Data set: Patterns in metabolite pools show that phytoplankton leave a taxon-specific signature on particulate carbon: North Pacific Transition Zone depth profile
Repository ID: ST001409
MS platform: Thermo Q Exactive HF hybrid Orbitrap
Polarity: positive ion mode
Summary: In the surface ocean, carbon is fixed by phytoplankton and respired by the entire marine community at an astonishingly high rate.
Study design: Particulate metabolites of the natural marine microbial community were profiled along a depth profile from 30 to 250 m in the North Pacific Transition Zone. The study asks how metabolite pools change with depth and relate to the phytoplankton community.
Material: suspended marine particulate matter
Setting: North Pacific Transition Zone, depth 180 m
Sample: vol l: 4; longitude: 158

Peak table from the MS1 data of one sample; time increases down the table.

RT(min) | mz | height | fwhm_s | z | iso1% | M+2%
9.88 | 63.058 | 2.8e4 | 8 | - | - | -
9.90 | 84.045 | 5.5e4 | 47 | - | - | -
9.90 | 120.066 | 5.4e4 | 11 | - | - | -
9.90 | 238.111 | 4.5e4 | 9 | - | - | -
9.90 | 158.081 | 3.9e4 | 10 | - | - | -
9.90 | 122.547 | 3.3e4 | 6 | - | - | -
9.90 | 256.166 | 3.2e4 | 13 | - | - | -
9.90 | 153.091 | 2.7e4 | 12 | - | - | -
9.90 | 166.109 | 2.6e4 | 18 | - | - | -
9.93 | 109.040 | 5.2e4 | 12 | - | - | -
9.93 | 182.059 | 3.8e4 | 11 | - | - | -
9.95 | 132.138 | 6.0e4 | 155 | - | - | -
9.95 | 184.108 | 5.5e4 | 14 | - | - | -
9.95 | 198.089 | 4.5e4 | 9 | - | - | -
9.95 | 295.129 | 4.3e4 | 10 | - | - | -
9.95 | 164.093 | 3.0e4 | 17 | - | - | -
9.95 | 107.050 | 3.0e4 | 28 | - | - | -
9.95 | 179.118 | 2.7e4 | 19 | - | - | -
9.95 | 206.128 | 2.5e4 | 9 | - | - | -
9.96 | 176.128 | 8.7e4 | 10 | - | - | -
9.96 | 96.081 | 3.2e4 | 46 | - | - | -
9.98 | 759.013 | 2.9e4 | 14 | - | - | -
9.99 | 722.017 | 4.5e4 | 72 | - | - | -
10.01 | 131.070 | 6.7e4 | 13 | - | - | -
10.02 | 179.074 | 9.7e4 | 12 | - | - | -
10.02 | 122.097 | 4.0e4 | 71 | - | - | -
10.02 | 122.060 | 3.5e4 | 63 | - | - | -
10.02 | 259.255 | 3.1e4 | 57 | - | - | -
10.04 | 152.128 | 6.2e4 | 196 | - | - | -
10.04 | 271.129 | 4.5e4 | 17 | - | - | -
10.04 | 173.092 | 2.7e4 | 16 | - | - | -
10.04 | 106.065 | 2.7e4 | 34 | - | - | -
10.05 | 718.022 | 9.2e4 | 60 | - | - | -
10.05 | 63.027 | 9.1e4 | 12 | - | - | -
10.05 | 716.025 | 6.9e4 | 37 | - | - | -
10.05 | 134.081 | 5.1e4 | 17 | - | - | -
10.05 | 194.093 | 4.0e4 | 14 | - | - | -
10.05 | 142.061 | 3.6e4 | 16 | - | - | -
10.05 | 134.643 | 3.3e4 | 6 | - | - | -
10.05 | 135.453 | 3.1e4 | 6 | - | - | -
10.05 | 161.096 | 2.7e4 | 8 | - | - | -
10.05 | 336.181 | 2.4e4 | 5 | - | - | -
10.07 | 524.216 | 3.7e4 | 17 | - | - | -
10.07 | 274.274 | 3.4e4 | 56 | - | - | -
10.07 | 149.112 | 3.0e4 | 21 | - | - | -
10.07 | 176.118 | 2.7e4 | 20 | - | - | -
10.08 | 200.068 | 5.1e4 | 8 | - | - | -
10.08 | 158.096 | 3.1e4 | 13 | - | - | -
10.10 | 157.170 | 1.5e5 | 41 | 1 | 14 | -
10.10 | 100.040 | 1.0e5 | 24 | - | - | -
10.10 | 172.097 | 4.2e4 | 12 | - | - | -
10.10 | 179.093 | 2.7e4 | 9 | - | - | -
10.12 | 130.063 | 4.8e4 | 11 | - | - | -
10.12 | 144.113 | 2.7e4 | 14 | - | - | -
10.13 | 714.029 | 3.3e4 | 12 | - | - | -
10.13 | 212.258 | 3.2e4 | 7 | - | - | -
10.13 | 182.129 | 3.1e4 | 17 | - | - | -
10.13 | 757.016 | 2.9e4 | 28 | - | - | -
10.13 | 216.124 | 2.9e4 | 9 | - | - | -
10.15 | 144.102 | 1.2e5 | 12 | - | - | -
10.15 | 144.066 | 2.7e4 | 9 | - | - | -
10.16 | 161.092 | 5.4e4 | 14 | - | - | -
10.16 | 178.097 | 3.4e4 | 18 | - | - | -
10.16 | 72.045 | 2.9e4 | 19 | - | - | -
10.16 | 158.027 | 2.5e4 | 11 | - | - | -
10.16 | 173.128 | 2.4e4 | 11 | - | - | -
10.18 | 174.113 | 1.5e5 | 46 | - | - | -
10.18 | 242.222 | 1.3e5 | 24 | - | - | -
10.18 | 167.118 | 2.8e4 | 17 | - | - | -
10.19 | 755.096 | 3.6e4 | 44 | - | - | -
10.19 | 142.123 | 2.7e4 | 8 | - | - | -
10.19 | 185.128 | 2.7e4 | 9 | - | - | -
10.21 | 120.102 | 2.8e4 | 15 | - | - | -
10.22 | 227.525 | 3.5e4 | 6 | - | - | -
10.22 | 89.110 | 3.3e4 | 11 | - | - | -
10.24 | 447.692 | 7.8e4 | 53 | 2 | 52 | -
10.24 | 175.087 | 3.3e4 | 38 | - | - | -
10.24 | 155.107 | 3.0e4 | 6 | - | - | -
10.24 | 256.300 | 2.7e4 | 12 | - | - | -
10.24 | 239.128 | 2.6e4 | 9 | - | - | -
10.25 | 759.090 | 3.6e4 | 56 | - | - | -
10.25 | 98.097 | 2.5e4 | 6 | - | - | -
10.27 | 356.280 | 6.4e4 | 22 | - | - | -
10.27 | 212.323 | 3.2e4 | 25 | - | - | -
10.27 | 89.035 | 2.9e4 | 7 | - | - | -
10.28 | 246.097 | 7.5e4 | 11 | - | - | -
10.28 | 289.139 | 6.8e4 | 10 | - | - | -
10.30 | 158.118 | 9.3e4 | 11 | - | - | -
10.30 | 423.183 | 6.1e4 | 14 | - | - | -
10.30 | 126.091 | 3.2e4 | 6 | - | - | -
10.31 | 577.563 | 3.4e4 | 8 | - | - | -
10.31 | 169.072 | 2.5e4 | 6 | - | - | -
10.33 | 229.122 | 4.4e4 | 16 | - | - | -
10.33 | 170.048 | 3.9e4 | 9 | - | - | -
10.33 | 757.093 | 3.8e4 | 66 | - | - | -
10.33 | 167.107 | 3.0e4 | 29 | - | - | -
10.33 | 202.144 | 2.8e4 | 5 | - | - | -
10.33 | 97.992 | 2.5e4 | 5 | - | - | -
10.35 | 172.097 | 4.0e4 | 7 | - | - | -
10.35 | 202.108 | 3.8e4 | 13 | - | - | -
10.35 | 203.102 | 3.7e4 | 30 | - | - | -
10.35 | 191.164 | 2.5e4 | 13 | - | - | -
10.35 | 126.037 | 2.4e4 | 17 | - | - | -
10.36 | 419.052 | 3.7e4 | 7 | - | - | -
10.36 | 180.159 | 3.6e4 | 64 | - | - | -
10.36 | 138.091 | 2.7e4 | 10 | - | - | -
10.38 | 720.020 | 7.3e4 | 61 | - | - | -
10.38 | 659.062 | 4.0e4 | 17 | - | - | -
10.38 | 523.560 | 3.0e4 | 7 | - | - | -
10.38 | 211.097 | 3.0e4 | 14 | - | - | -
10.38 | 191.128 | 2.8e4 | 18 | - | - | -
10.38 | 152.071 | 2.7e4 | 25 | - | - | -
10.39 | 126.091 | 2.6e4 | 5 | - | - | -
10.41 | 143.154 | 8.6e4 | 22 | - | - | -
10.41 | 189.123 | 6.9e4 | 11 | - | - | -
10.41 | 184.097 | 4.7e4 | 15 | - | - | -
10.41 | 208.133 | 3.1e4 | 12 | - | - | -
10.41 | 200.128 | 2.4e4 | 30 | - | - | -
10.42 | 103.131 | 1.5e5 | 12 | - | - | -
10.42 | 528.554 | 3.6e4 | 10 | - | - | -
10.42 | 155.118 | 3.3e4 | 49 | - | - | -
10.42 | 149.063 | 2.7e4 | 5 | - | - | -
10.42 | 448.193 | 2.6e4 | 5 | - | - | -
10.42 | 718.558 | 2.6e4 | 5 | - | - | -
10.42 | 100.040 | 2.6e4 | 14 | - | - | -
10.42 | 198.112 | 2.6e4 | 7 | - | - | -
10.44 | 190.097 | 3.5e4 | 22 | - | - | -
10.45 | 228.207 | 3.1e4 | 18 | - | - | -
10.48 | 130.123 | 9.8e4 | 25 | - | - | -
10.48 | 223.192 | 4.5e4 | 14 | - | - | -
10.50 | 145.061 | 1.3e5 | 9 | - | - | -
10.50 | 135.047 | 1.3e5 | 4 | - | - | -
10.50 | 172.153 | 2.8e4 | 38 | - | - | -
10.50 | 613.052 | 2.4e4 | 7 | - | - | -
10.52 | 180.037 | 3.3e4 | 41 | - | - | -
10.52 | 150.091 | 2.8e4 | 25 | - | - | -
10.52 | 444.556 | 2.6e4 | 8 | - | - | -
10.53 | 259.129 | 7.7e4 | 9 | - | - | -
10.53 | 274.274 | 2.9e4 | 8 | - | - | -
10.53 | 60.057 | 2.5e4 | 23 | - | - | -
10.55 | 90.055 | 8.3e4 | 11 | - | - | -
10.55 | 469.705 | 2.7e4 | 7 | - | - | -
10.56 | 227.528 | 4.5e4 | 9 | - | - | -
10.56 | 791.570 | 3.8e4 | 21 | - | - | -
10.56 | 115.095 | 3.5e4 | 16 | - | - | -
10.56 | 217.107 | 2.9e4 | 18 | - | - | -
10.58 | 329.134 | 1.6e5 | 10 | 1 | 17 | -
10.58 | 288.290 | 3.7e4 | 44 | - | - | -
10.58 | 164.118 | 3.3e4 | 12 | - | - | -
10.58 | 215.139 | 3.2e4 | 8 | - | - | -
10.58 | 221.129 | 3.0e4 | 16 | - | - | -
10.58 | 201.124 | 2.8e4 | 9 | - | - | -
10.58 | 177.114 | 2.7e4 | 10 | - | - | -
10.59 | 162.076 | 4.5e4 | 6 | - | - | -
10.59 | 155.107 | 2.7e4 | 5 | - | - | -
10.61 | 583.555 | 2.7e4 | 7 | - | - | -
10.64 | 419.052 | 6.1e4 | 8 | - | - | -
10.64 | 169.072 | 5.5e4 | 6 | - | - | -
10.66 | 90.061 | 5.6e4 | 49 | - | - | -
10.66 | 166.053 | 4.8e4 | 14 | - | - | -
10.66 | 137.071 | 3.4e4 | 11 | - | - | -
10.66 | 164.082 | 2.9e4 | 10 | - | - | -
10.66 | 199.108 | 2.6e4 | 4 | - | - | -
10.67 | 189.123 | 2.7e4 | 9 | - | - | -
10.67 | 107.086 | 2.7e4 | 8 | - | - | -
10.67 | 95.086 | 2.5e4 | 7 | - | - | -
10.69 | 213.094 | 1.3e5 | 6 | - | - | -
10.69 | 73.035 | 6.6e4 | 24 | - | - | -
10.69 | 338.549 | 5.2e4 | 18 | - | - | -
10.69 | 315.543 | 5.1e4 | 24 | - | - | -
10.69 | 549.564 | 4.2e4 | 27 | - | - | -
10.69 | 451.046 | 4.0e4 | 24 | - | - | -
10.69 | 199.014 | 3.3e4 | 13 | - | - | -
10.69 | 496.060 | 2.9e4 | 12 | - | - | -
10.69 | 194.070 | 2.7e4 | 18 | - | - | -
10.70 | 108.081 | 5.9e4 | 14 | - | - | -
10.70 | 447.551 | 4.3e4 | 30 | - | - | -
10.72 | 309.551 | 8.3e4 | 15 | - | - | -
10.72 | 392.551 | 2.8e4 | 10 | - | - | -
10.72 | 105.045 | 2.6e4 | 25 | - | - | -
10.74 | 470.558 | 1.2e5 | 30 | - | - | -
10.74 | 314.544 | 1.2e5 | 32 | - | - | -
10.74 | 129.139 | 5.7e4 | 11 | - | - | -
10.74 | 291.038 | 3.9e4 | 24 | - | - | -
10.74 | 580.060 | 2.7e4 | 10 | - | - | -
10.74 | 191.129 | 2.5e4 | 8 | - | - | -
10.75 | 716.562 | 1.5e5 | 24 | 1 | 57 | -
10.75 | 823.066 | 1.5e5 | 35 | - | - | -
10.75 | 339.547 | 4.5e4 | 15 | - | - | -
10.75 | 557.552 | 4.0e4 | 35 | - | - | -
10.75 | 613.052 | 3.8e4 | 14 | - | - | -
10.75 | 143.064 | 3.6e4 | 40 | - | - | -
10.75 | 144.102 | 3.0e4 | 7 | - | - | -
10.75 | 106.065 | 2.5e4 | 5 | - | - | -
10.75 | 144.081 | 2.5e4 | 8 | - | - | -
10.75 | 170.118 | 2.4e4 | 9 | - | - | -
10.77 | 75.100 | 1.3e5 | 8 | - | - | -
10.77 | 88.064 | 1.3e5 | 65 | - | - | -
10.77 | 452.045 | 1.2e5 | 39 | - | - | -
10.77 | 174.112 | 7.5e4 | 10 | - | - | -
